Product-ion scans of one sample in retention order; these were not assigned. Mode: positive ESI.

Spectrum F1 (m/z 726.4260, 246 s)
151.043 = 37
184.072 = 34
199.136 = 39
215.125 = 54
257.136 = 21
259.152 = 35
279.210 = 21
397.252 = 36
670.361 = 23
688.368 = 31
723.389 = 95
723.926 = 79
724.403 = 100
724.907 = 32

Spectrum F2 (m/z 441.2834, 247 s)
121.066 = 6
133.082 = 5
149.087 = 3
155.101 = 3
167.111 = 4
270.141 = 3
288.110 = 3
327.194 = 3
406.239 = 3
423.267 = 4
439.195 = 3
439.231 = 15
439.274 = 7
441.282 = 100

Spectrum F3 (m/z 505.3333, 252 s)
89.062 = 8
133.086 = 17
177.111 = 12
189.113 = 6
199.133 = 7
213.154 = 6
225.157 = 7
239.164 = 16
277.223 = 7
321.244 = 6
331.211 = 11
371.240 = 12
503.290 = 22
505.330 = 100

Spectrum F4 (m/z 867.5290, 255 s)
133.085 = 3
184.068 = 2
321.242 = 3
537.281 = 2
685.371 = 2
767.438 = 4
863.445 = 2
863.489 = 4
863.576 = 2
864.423 = 3
864.497 = 3
865.413 = 3
865.488 = 7
867.529 = 100

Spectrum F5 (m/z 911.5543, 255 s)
89.061 = 4
101.059 = 2
239.161 = 3
277.098 = 1
322.246 = 1
581.311 = 2
753.421 = 2
811.472 = 1
907.427 = 1
907.499 = 2
907.607 = 2
908.524 = 3
909.506 = 6
911.555 = 100

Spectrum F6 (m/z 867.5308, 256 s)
89.058 = 3
133.084 = 4
215.130 = 2
321.118 = 2
403.222 = 2
623.306 = 2
709.394 = 3
863.479 = 2
863.576 = 3
864.456 = 3
864.488 = 3
864.572 = 3
865.514 = 5
867.527 = 100

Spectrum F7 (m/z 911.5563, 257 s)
133.078 = 1
177.093 = 1
177.112 = 1
240.169 = 2
321.244 = 2
511.202 = 1
667.349 = 2
897.584 = 1
907.508 = 4
907.608 = 2
908.009 = 1
909.355 = 1
909.532 = 5
911.554 = 100

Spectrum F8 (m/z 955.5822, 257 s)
133.086 = 3
163.076 = 1
187.135 = 1
199.134 = 2
207.070 = 1
239.162 = 3
240.167 = 2
321.243 = 2
951.528 = 3
951.624 = 3
952.539 = 2
952.625 = 2
953.542 = 3
955.582 = 100

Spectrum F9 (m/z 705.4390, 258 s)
87.041 = 2
107.084 = 2
133.083 = 2
177.110 = 2
215.128 = 4
239.172 = 2
547.303 = 2
687.393 = 2
688.882 = 2
701.857 = 2
702.405 = 3
703.385 = 9
703.893 = 4
705.438 = 100

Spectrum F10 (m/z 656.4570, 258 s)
89.059 = 72
124.085 = 30
133.086 = 49
199.135 = 100
215.130 = 57
233.123 = 29
239.163 = 92
321.242 = 74
463.290 = 58
503.317 = 64
603.400 = 36
653.378 = 47
654.326 = 48
656.456 = 98

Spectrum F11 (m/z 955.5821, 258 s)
89.060 = 2
133.085 = 3
193.088 = 2
199.135 = 2
239.163 = 2
625.341 = 2
798.499 = 2
951.523 = 2
951.622 = 4
952.038 = 2
952.540 = 2
952.614 = 4
953.560 = 5
955.582 = 100

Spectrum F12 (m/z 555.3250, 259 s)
89.058 = 5
184.075 = 12
199.134 = 11
201.113 = 5
239.166 = 9
277.216 = 11
339.254 = 6
476.284 = 5
476.785 = 7
544.321 = 5
552.319 = 39
552.819 = 34
553.322 = 18
555.324 = 100

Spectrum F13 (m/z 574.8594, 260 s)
89.057 = 49
199.132 = 86
215.127 = 44
239.165 = 71
321.242 = 61
478.281 = 30
486.274 = 65
498.300 = 35
548.336 = 43
548.835 = 38
571.317 = 49
572.319 = 50
572.813 = 41
573.318 = 100

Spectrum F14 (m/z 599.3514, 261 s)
89.059 = 5
133.086 = 6
177.112 = 7
199.133 = 10
239.169 = 4
277.215 = 7
321.243 = 5
339.252 = 4
520.305 = 7
570.850 = 6
596.343 = 35
596.845 = 28
597.341 = 10
599.353 = 100

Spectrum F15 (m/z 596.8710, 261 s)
87.041 = 31
89.058 = 35
133.084 = 32
177.111 = 36
199.133 = 100
239.162 = 52
240.160 = 31
277.218 = 69
508.288 = 40
520.302 = 27
570.352 = 37
570.848 = 39
594.334 = 42
595.344 = 35

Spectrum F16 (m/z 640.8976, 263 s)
133.086 = 53
199.134 = 77
215.129 = 26
239.164 = 100
277.220 = 43
321.244 = 57
339.257 = 37
544.318 = 31
564.327 = 46
564.833 = 38
565.339 = 28
614.372 = 37
637.348 = 30
639.359 = 41

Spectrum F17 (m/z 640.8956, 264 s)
89.061 = 48
121.102 = 28
133.087 = 56
199.132 = 100
239.167 = 54
277.218 = 31
321.245 = 36
544.323 = 41
564.331 = 51
564.844 = 31
614.883 = 32
637.347 = 32
638.401 = 28
639.366 = 59

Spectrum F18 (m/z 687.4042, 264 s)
133.087 = 10
177.114 = 8
199.135 = 11
239.165 = 7
321.242 = 8
339.252 = 6
608.353 = 10
608.865 = 8
684.395 = 37
684.900 = 26
685.336 = 8
685.394 = 13
685.432 = 8
687.403 = 100

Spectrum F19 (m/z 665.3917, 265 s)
89.059 = 5
133.086 = 6
199.135 = 9
277.218 = 5
339.254 = 5
566.331 = 6
586.346 = 8
636.386 = 5
636.892 = 6
662.384 = 26
662.884 = 28
663.374 = 11
663.415 = 7
665.388 = 100

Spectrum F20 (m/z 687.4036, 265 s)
89.058 = 4
133.082 = 5
177.112 = 5
199.134 = 7
277.219 = 6
321.242 = 6
588.340 = 4
588.844 = 6
608.357 = 7
658.902 = 7
684.391 = 24
684.900 = 13
685.384 = 11
687.403 = 100

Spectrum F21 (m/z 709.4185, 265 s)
133.085 = 8
143.107 = 7
177.114 = 9
199.136 = 17
215.131 = 9
239.164 = 15
339.255 = 12
630.368 = 9
680.432 = 7
706.409 = 22
706.913 = 30
707.376 = 7
707.436 = 17
709.418 = 100

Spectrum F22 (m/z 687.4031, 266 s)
89.059 = 11
133.084 = 8
177.112 = 6
199.134 = 12
239.165 = 7
321.241 = 8
339.253 = 8
588.842 = 6
608.362 = 6
684.391 = 31
684.897 = 25
685.418 = 12
685.893 = 7
687.402 = 100

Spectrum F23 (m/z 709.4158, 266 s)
89.062 = 6
133.085 = 13
199.136 = 7
239.165 = 10
321.244 = 7
339.254 = 7
610.352 = 7
630.363 = 6
702.930 = 5
706.415 = 26
706.917 = 26
707.415 = 20
707.912 = 9
709.415 = 100

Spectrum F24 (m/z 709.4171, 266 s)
89.059 = 9
133.086 = 9
199.135 = 11
239.163 = 10
277.217 = 7
321.243 = 7
610.355 = 7
680.915 = 10
706.406 = 34
706.924 = 32
707.393 = 14
707.434 = 19
707.909 = 9
709.415 = 100

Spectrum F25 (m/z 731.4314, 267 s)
89.059 = 5
133.086 = 5
199.134 = 12
239.168 = 5
277.210 = 5
632.867 = 5
652.383 = 6
652.894 = 9
693.424 = 6
702.401 = 5
728.420 = 30
728.923 = 23
729.420 = 14
731.428 = 100

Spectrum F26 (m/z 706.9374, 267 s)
89.059 = 56
101.062 = 40
133.085 = 87
199.134 = 95
239.165 = 71
277.215 = 41
321.240 = 66
339.257 = 34
630.867 = 35
680.414 = 38
680.909 = 48
703.372 = 86
703.427 = 75
705.406 = 100

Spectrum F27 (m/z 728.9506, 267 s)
89.060 = 37
133.084 = 100
199.133 = 36
215.126 = 42
233.068 = 32
239.161 = 44
321.247 = 50
449.238 = 40
652.381 = 41
652.880 = 39
726.470 = 31
726.912 = 33
727.389 = 44
727.426 = 44

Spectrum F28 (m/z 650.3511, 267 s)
89.059 = 15
133.086 = 23
177.112 = 13
201.113 = 28
215.129 = 37
216.131 = 7
221.140 = 9
245.139 = 10
630.360 = 7
633.370 = 8
647.342 = 35
647.868 = 20
648.366 = 23
650.350 = 100

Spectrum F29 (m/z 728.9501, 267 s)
89.058 = 47
133.085 = 32
177.112 = 43
199.136 = 50
239.165 = 27
277.215 = 26
321.242 = 28
339.254 = 33
652.883 = 33
726.367 = 27
726.451 = 31
727.354 = 26
727.428 = 41
728.950 = 100

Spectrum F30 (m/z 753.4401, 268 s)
89.060 = 11
199.138 = 9
239.166 = 8
321.249 = 9
654.366 = 10
719.905 = 8
724.438 = 8
749.436 = 9
749.463 = 10
750.437 = 35
750.932 = 18
750.969 = 20
751.423 = 29
753.441 = 100

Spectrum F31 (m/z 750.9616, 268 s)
133.087 = 60
177.114 = 57
199.136 = 89
215.133 = 47
321.241 = 87
585.818 = 42
654.380 = 53
654.885 = 45
674.910 = 49
733.458 = 49
747.408 = 82
747.456 = 82
748.432 = 84
749.437 = 100

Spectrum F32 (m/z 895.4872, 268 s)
215.127 = 5
216.133 = 2
251.085 = 2
263.091 = 2
456.073 = 2
707.405 = 2
757.431 = 2
891.540 = 7
892.526 = 6
892.948 = 2
892.981 = 2
893.477 = 6
893.524 = 10
895.485 = 100

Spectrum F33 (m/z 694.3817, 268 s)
89.059 = 18
133.086 = 36
145.091 = 11
171.103 = 15
199.133 = 15
201.113 = 28
215.127 = 54
321.247 = 22
537.290 = 11
674.394 = 11
691.366 = 41
691.881 = 47
692.400 = 32
694.376 = 100

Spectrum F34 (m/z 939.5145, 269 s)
133.087 = 3
137.061 = 2
215.129 = 8
237.115 = 2
259.154 = 3
301.168 = 1
351.217 = 1
402.200 = 1
583.311 = 1
935.557 = 11
936.505 = 2
936.577 = 3
937.552 = 6
939.512 = 100

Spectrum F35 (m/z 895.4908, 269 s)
89.060 = 3
133.083 = 6
177.111 = 2
184.078 = 3
215.123 = 8
259.142 = 3
301.103 = 3
304.176 = 3
575.245 = 2
891.518 = 4
891.552 = 5
892.523 = 3
893.520 = 7
895.487 = 100

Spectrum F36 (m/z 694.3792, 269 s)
89.061 = 16
133.088 = 17
201.111 = 22
215.130 = 33
245.138 = 8
273.147 = 11
521.288 = 9
686.906 = 9
690.365 = 9
691.309 = 8
691.391 = 37
691.904 = 24
692.373 = 31
694.375 = 100

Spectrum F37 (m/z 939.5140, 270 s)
89.060 = 1
169.125 = 2
215.128 = 10
216.132 = 3
259.157 = 3
303.185 = 2
707.051 = 2
751.407 = 2
935.514 = 3
935.560 = 5
936.557 = 6
937.524 = 5
937.562 = 7
939.515 = 100

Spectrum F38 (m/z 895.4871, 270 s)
177.113 = 4
184.075 = 3
215.128 = 7
221.156 = 3
387.207 = 4
455.196 = 3
673.370 = 3
881.450 = 3
891.460 = 5
891.519 = 8
892.517 = 12
893.467 = 4
893.519 = 8
895.489 = 100

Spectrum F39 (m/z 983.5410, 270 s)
133.086 = 2
215.126 = 8
216.133 = 2
259.150 = 2
401.239 = 1
469.181 = 1
579.145 = 1
795.443 = 1
979.506 = 2
979.576 = 5
980.551 = 3
981.540 = 3
981.591 = 4
983.541 = 100

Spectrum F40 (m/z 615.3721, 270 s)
89.060 = 7
133.085 = 7
171.101 = 6
177.113 = 11
187.136 = 7
215.129 = 16
253.147 = 6
321.248 = 6
459.256 = 7
515.281 = 5
612.334 = 22
612.831 = 5
613.334 = 31
615.371 = 100

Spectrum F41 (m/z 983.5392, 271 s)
215.129 = 5
216.129 = 2
217.093 = 1
259.159 = 2
348.210 = 1
627.246 = 1
642.313 = 1
795.425 = 2
979.496 = 1
979.578 = 10
980.581 = 6
981.503 = 2
981.593 = 5
983.541 = 100

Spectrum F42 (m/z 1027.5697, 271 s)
133.085 = 1
215.128 = 9
216.133 = 2
259.156 = 4
260.157 = 1
317.102 = 1
341.141 = 1
463.168 = 1
1022.621 = 1
1023.620 = 5
1024.616 = 3
1025.539 = 3
1025.616 = 5
1027.566 = 100

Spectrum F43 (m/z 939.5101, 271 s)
125.095 = 2
184.074 = 2
197.118 = 2
215.126 = 6
216.137 = 3
295.140 = 2
493.242 = 3
533.322 = 2
751.409 = 2
935.551 = 8
936.559 = 7
937.497 = 8
937.577 = 7
939.514 = 100

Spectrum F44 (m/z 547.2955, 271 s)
89.059 = 13
125.094 = 15
133.089 = 16
177.111 = 13
199.136 = 14
215.129 = 56
216.135 = 14
221.144 = 12
453.268 = 12
527.285 = 15
544.289 = 31
545.291 = 40
545.338 = 33
547.290 = 100

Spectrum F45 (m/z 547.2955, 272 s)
89.060 = 14
133.085 = 18
177.114 = 15
189.112 = 15
215.126 = 63
216.134 = 9
259.153 = 8
474.260 = 8
527.285 = 8
544.282 = 24
544.317 = 18
544.782 = 19
545.319 = 27
547.289 = 100

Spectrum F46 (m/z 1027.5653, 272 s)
215.126 = 10
216.131 = 4
259.155 = 1
367.212 = 1
839.455 = 4
1022.618 = 2
1023.523 = 2
1023.612 = 9
1024.547 = 1
1024.634 = 4
1025.493 = 1
1025.572 = 3
1025.614 = 3
1027.569 = 100

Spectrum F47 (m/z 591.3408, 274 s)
89.061 = 9
121.075 = 13
125.095 = 14
133.085 = 10
171.102 = 9
189.113 = 21
215.127 = 100
216.132 = 19
259.153 = 13
303.182 = 14
347.210 = 8
588.310 = 28
588.811 = 24
589.331 = 24

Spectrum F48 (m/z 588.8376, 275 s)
97.101 = 9
121.074 = 11
125.094 = 13
133.088 = 9
189.111 = 8
199.133 = 12
215.128 = 100
216.131 = 15
259.155 = 10
303.184 = 11
347.206 = 11
569.330 = 9
571.325 = 14
587.330 = 18

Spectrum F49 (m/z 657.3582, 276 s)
89.059 = 12
133.086 = 14
189.115 = 8
199.134 = 8
215.130 = 78
216.136 = 9
259.154 = 8
303.185 = 10
347.205 = 9
637.362 = 8
654.350 = 38
654.867 = 26
655.361 = 25
657.357 = 100

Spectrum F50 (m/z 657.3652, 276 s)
89.059 = 7
133.086 = 15
177.113 = 9
215.129 = 75
216.132 = 10
259.154 = 6
303.181 = 6
637.353 = 8
637.860 = 7
646.362 = 6
654.347 = 24
654.877 = 35
655.372 = 24
657.356 = 100

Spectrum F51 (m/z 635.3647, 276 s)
89.059 = 16
125.098 = 9
133.086 = 15
177.113 = 7
199.134 = 13
215.129 = 100
216.132 = 20
227.128 = 9
303.182 = 14
615.345 = 10
632.333 = 22
632.393 = 12
632.857 = 16
633.350 = 25

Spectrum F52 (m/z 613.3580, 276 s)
89.059 = 12
121.075 = 8
133.084 = 17
169.120 = 7
183.101 = 7
189.119 = 7
199.134 = 8
215.127 = 100
216.129 = 10
221.138 = 7
415.239 = 7
610.319 = 25
610.836 = 24
611.332 = 28

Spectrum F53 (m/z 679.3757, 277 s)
89.059 = 9
133.084 = 8
177.112 = 6
199.134 = 8
215.128 = 78
216.130 = 8
259.156 = 7
303.182 = 6
347.212 = 7
659.868 = 6
676.366 = 21
676.887 = 37
677.387 = 33
679.367 = 100

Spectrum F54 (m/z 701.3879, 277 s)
89.057 = 6
121.078 = 9
125.097 = 6
133.086 = 6
171.103 = 7
197.116 = 8
199.134 = 6
215.127 = 54
216.130 = 9
698.377 = 21
698.903 = 29
699.365 = 13
699.404 = 21
701.382 = 100

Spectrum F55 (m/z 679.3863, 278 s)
121.074 = 11
125.096 = 9
133.084 = 13
171.101 = 10
171.139 = 10
215.128 = 100
216.133 = 13
259.153 = 16
303.183 = 10
659.378 = 14
676.365 = 21
676.888 = 33
677.397 = 35
677.885 = 11

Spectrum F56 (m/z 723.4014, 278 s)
89.059 = 6
121.077 = 6
133.087 = 16
171.143 = 6
215.127 = 74
216.133 = 11
233.070 = 6
259.152 = 14
303.180 = 7
703.393 = 6
720.386 = 14
720.913 = 35
721.418 = 29
723.395 = 100

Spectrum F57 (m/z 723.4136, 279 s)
133.088 = 32
149.100 = 13
171.141 = 13
184.074 = 22
199.131 = 17
215.127 = 100
216.136 = 18
259.150 = 17
335.219 = 12
651.371 = 12
720.387 = 30
720.465 = 11
720.917 = 64
721.413 = 68

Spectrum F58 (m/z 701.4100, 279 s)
89.061 = 16
97.100 = 13
125.096 = 15
171.135 = 16
199.132 = 19
215.128 = 100
216.131 = 20
241.146 = 20
293.214 = 13
303.181 = 14
698.364 = 25
698.898 = 32
699.392 = 64
699.897 = 26

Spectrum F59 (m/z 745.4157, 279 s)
121.071 = 12
133.087 = 16
171.140 = 8
215.128 = 91
259.151 = 10
734.403 = 12
741.413 = 11
741.933 = 9
742.391 = 24
742.438 = 14
742.929 = 59
743.390 = 21
743.438 = 38
745.407 = 100

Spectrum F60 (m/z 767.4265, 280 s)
121.078 = 27
133.083 = 30
169.124 = 17
171.135 = 27
215.128 = 73
259.154 = 18
763.420 = 22
763.454 = 26
764.417 = 50
764.482 = 18
764.844 = 21
764.940 = 54
765.443 = 92
767.421 = 100

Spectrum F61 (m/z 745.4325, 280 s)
89.057 = 28
133.085 = 23
171.139 = 21
187.120 = 20
211.146 = 20
215.127 = 100
216.131 = 20
241.145 = 24
479.280 = 22
705.918 = 20
742.408 = 52
742.895 = 27
742.939 = 47
743.415 = 97

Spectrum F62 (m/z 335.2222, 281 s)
79.056 = 7
137.100 = 8
166.106 = 12
179.107 = 8
189.104 = 8
211.073 = 8
242.248 = 35
271.209 = 13
279.248 = 8
317.204 = 10
319.180 = 7
333.163 = 16
333.206 = 37
335.220 = 100

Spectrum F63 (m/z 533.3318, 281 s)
111.078 = 28
165.094 = 34
179.103 = 28
184.071 = 47
189.114 = 30
235.170 = 34
343.171 = 36
369.227 = 28
373.220 = 72
387.236 = 48
497.311 = 32
515.326 = 100
531.319 = 99
531.800 = 30

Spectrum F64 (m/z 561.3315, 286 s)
125.098 = 39
133.088 = 48
171.139 = 100
199.132 = 41
213.115 = 57
227.130 = 64
245.139 = 40
355.206 = 39
373.221 = 58
383.298 = 79
387.234 = 47
401.217 = 57
543.323 = 57
559.322 = 91

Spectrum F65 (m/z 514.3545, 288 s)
89.058 = 9
133.084 = 21
171.138 = 100
177.113 = 15
199.136 = 10
259.195 = 10
495.298 = 13
497.270 = 10
497.332 = 31
498.337 = 13
511.316 = 32
511.803 = 11
512.276 = 16
512.355 = 9

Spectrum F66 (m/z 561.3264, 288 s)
125.096 = 38
171.139 = 88
227.128 = 59
245.141 = 31
355.211 = 39
369.230 = 36
373.221 = 100
387.238 = 68
401.214 = 48
525.309 = 48
543.319 = 95
544.316 = 43
558.380 = 48
559.319 = 46

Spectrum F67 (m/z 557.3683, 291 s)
89.059 = 14
125.094 = 9
133.087 = 20
169.125 = 10
171.138 = 18
177.113 = 9
239.164 = 9
323.261 = 10
554.326 = 18
554.430 = 13
554.820 = 11
555.316 = 44
555.417 = 11
557.366 = 100

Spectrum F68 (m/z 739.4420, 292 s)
89.059 = 13
133.086 = 15
184.078 = 8
189.118 = 9
199.131 = 8
215.128 = 19
703.433 = 9
735.456 = 15
736.425 = 24
736.942 = 9
737.413 = 40
737.463 = 20
737.918 = 26
739.443 = 100

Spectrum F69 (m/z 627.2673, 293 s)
133.085 = 21
177.114 = 17
215.126 = 22
227.055 = 19
227.129 = 19
323.257 = 16
439.167 = 18
453.180 = 31
624.038 = 100
624.340 = 29
624.848 = 27
625.038 = 24
625.330 = 46
627.275 = 79

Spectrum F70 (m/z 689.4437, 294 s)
133.088 = 10
171.138 = 6
201.113 = 8
215.127 = 11
216.130 = 10
307.103 = 6
323.260 = 6
685.888 = 8
686.386 = 16
686.896 = 11
687.409 = 18
687.505 = 6
687.893 = 9
689.441 = 100

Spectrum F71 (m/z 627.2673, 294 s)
89.059 = 18
133.087 = 43
177.111 = 29
215.128 = 31
227.061 = 21
263.079 = 25
439.175 = 22
457.178 = 19
623.038 = 25
623.344 = 18
624.033 = 100
624.307 = 29
625.357 = 40
627.272 = 82

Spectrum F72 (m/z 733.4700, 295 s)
89.061 = 8
133.102 = 5
171.138 = 5
215.130 = 7
323.266 = 8
419.232 = 5
626.347 = 5
729.433 = 5
730.424 = 9
730.529 = 6
730.909 = 9
731.356 = 10
731.433 = 15
733.470 = 100

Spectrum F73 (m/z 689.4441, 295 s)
89.059 = 15
125.098 = 7
133.088 = 13
215.128 = 15
243.156 = 7
323.258 = 18
685.396 = 7
686.389 = 18
686.498 = 13
686.903 = 9
687.379 = 16
687.419 = 24
687.896 = 10
689.443 = 100

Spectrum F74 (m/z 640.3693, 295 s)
89.057 = 11
133.084 = 16
133.100 = 15
145.088 = 11
171.102 = 13
199.135 = 21
215.130 = 31
227.133 = 12
277.216 = 15
323.255 = 24
637.319 = 12
637.412 = 14
638.348 = 15
640.371 = 100

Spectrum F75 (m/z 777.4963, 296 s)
135.082 = 10
165.129 = 8
215.131 = 8
259.158 = 8
277.225 = 9
533.301 = 8
773.470 = 15
773.542 = 9
773.943 = 9
774.414 = 15
774.489 = 10
774.547 = 8
775.436 = 12
777.495 = 100

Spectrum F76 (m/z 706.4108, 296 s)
123.081 = 7
133.090 = 8
171.095 = 9
184.073 = 12
215.130 = 42
225.121 = 9
239.164 = 8
277.217 = 8
349.188 = 9
686.929 = 8
703.431 = 43
703.903 = 9
704.428 = 43
706.408 = 100

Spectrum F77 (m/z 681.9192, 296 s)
125.093 = 25
133.086 = 30
171.100 = 37
189.112 = 25
215.128 = 100
239.162 = 32
323.259 = 34
678.374 = 38
678.885 = 26
679.366 = 36
679.410 = 36
679.899 = 28
680.334 = 22
680.417 = 44

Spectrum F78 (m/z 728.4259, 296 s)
89.059 = 25
133.087 = 15
167.105 = 13
199.135 = 23
215.126 = 62
239.171 = 13
323.265 = 31
469.258 = 13
724.951 = 15
725.415 = 28
725.911 = 16
726.415 = 27
726.892 = 16
728.424 = 100

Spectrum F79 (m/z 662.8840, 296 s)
215.128 = 63
227.129 = 44
239.161 = 19
321.244 = 26
397.220 = 18
415.236 = 23
453.250 = 27
471.266 = 18
563.333 = 20
605.350 = 21
659.391 = 93
659.871 = 20
660.396 = 36
662.884 = 100

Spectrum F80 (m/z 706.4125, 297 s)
89.059 = 14
131.072 = 12
133.089 = 19
199.134 = 12
215.128 = 57
255.155 = 11
339.246 = 14
685.894 = 13
694.893 = 11
703.420 = 51
703.923 = 24
704.361 = 19
704.432 = 27
706.412 = 100

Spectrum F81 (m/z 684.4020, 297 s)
79.053 = 10
89.059 = 11
133.087 = 22
199.129 = 18
215.129 = 17
239.165 = 18
585.308 = 10
585.343 = 10
585.840 = 11
681.348 = 32
681.392 = 14
681.890 = 20
682.351 = 27
684.395 = 100

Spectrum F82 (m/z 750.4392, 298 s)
133.082 = 27
199.135 = 20
215.127 = 42
227.127 = 10
239.166 = 16
241.145 = 11
259.152 = 9
321.242 = 15
574.829 = 10
747.416 = 34
747.453 = 37
747.943 = 25
748.448 = 32
750.437 = 100

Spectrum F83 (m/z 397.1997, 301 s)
117.070 = 6
133.095 = 5
139.074 = 5
151.070 = 5
175.116 = 5
196.076 = 5
209.160 = 6
259.226 = 5
303.197 = 5
351.207 = 6
379.240 = 7
379.268 = 6
395.200 = 9
397.198 = 100

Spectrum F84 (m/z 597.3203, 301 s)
133.084 = 7
177.112 = 6
185.131 = 5
199.133 = 8
211.094 = 6
215.128 = 5
409.218 = 16
415.233 = 5
511.301 = 5
577.330 = 6
581.317 = 7
594.366 = 6
595.345 = 40
597.326 = 100

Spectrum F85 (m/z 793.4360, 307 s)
89.059 = 8
133.088 = 10
215.131 = 10
321.241 = 8
435.279 = 7
789.461 = 11
789.487 = 17
789.914 = 7
790.444 = 14
790.949 = 9
791.405 = 9
791.471 = 11
791.524 = 8
793.435 = 100

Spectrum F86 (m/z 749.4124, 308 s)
89.061 = 10
133.085 = 9
193.125 = 5
215.122 = 12
227.128 = 6
275.151 = 6
277.102 = 5
359.206 = 5
745.440 = 12
745.950 = 7
746.456 = 8
747.403 = 11
747.455 = 13
749.412 = 100

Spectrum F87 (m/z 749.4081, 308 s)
89.058 = 7
165.091 = 6
199.130 = 12
215.125 = 14
240.161 = 7
349.188 = 6
367.177 = 6
537.334 = 6
745.432 = 10
745.935 = 12
746.430 = 14
746.936 = 10
747.440 = 27
749.409 = 100

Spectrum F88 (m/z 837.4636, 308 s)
89.061 = 7
133.090 = 4
173.078 = 4
201.110 = 5
259.156 = 6
447.262 = 4
833.469 = 6
833.519 = 6
833.940 = 5
834.484 = 11
834.955 = 7
835.460 = 13
835.499 = 11
837.461 = 100

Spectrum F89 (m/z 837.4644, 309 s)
89.062 = 7
177.112 = 6
184.075 = 7
215.128 = 9
223.102 = 5
303.181 = 7
389.237 = 5
833.475 = 15
833.521 = 13
833.960 = 6
834.488 = 18
834.988 = 6
835.468 = 23
837.464 = 100

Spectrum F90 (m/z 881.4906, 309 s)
89.060 = 6
177.145 = 8
239.164 = 10
319.226 = 6
441.213 = 6
767.900 = 6
861.390 = 6
861.498 = 6
877.523 = 17
878.536 = 9
879.015 = 13
879.512 = 25
879.971 = 7
881.491 = 100

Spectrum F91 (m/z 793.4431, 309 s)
90.065 = 8
125.094 = 9
133.084 = 8
199.134 = 11
215.128 = 26
437.269 = 8
789.410 = 8
789.462 = 16
790.477 = 11
790.968 = 7
791.391 = 8
791.460 = 25
791.522 = 9
793.436 = 100
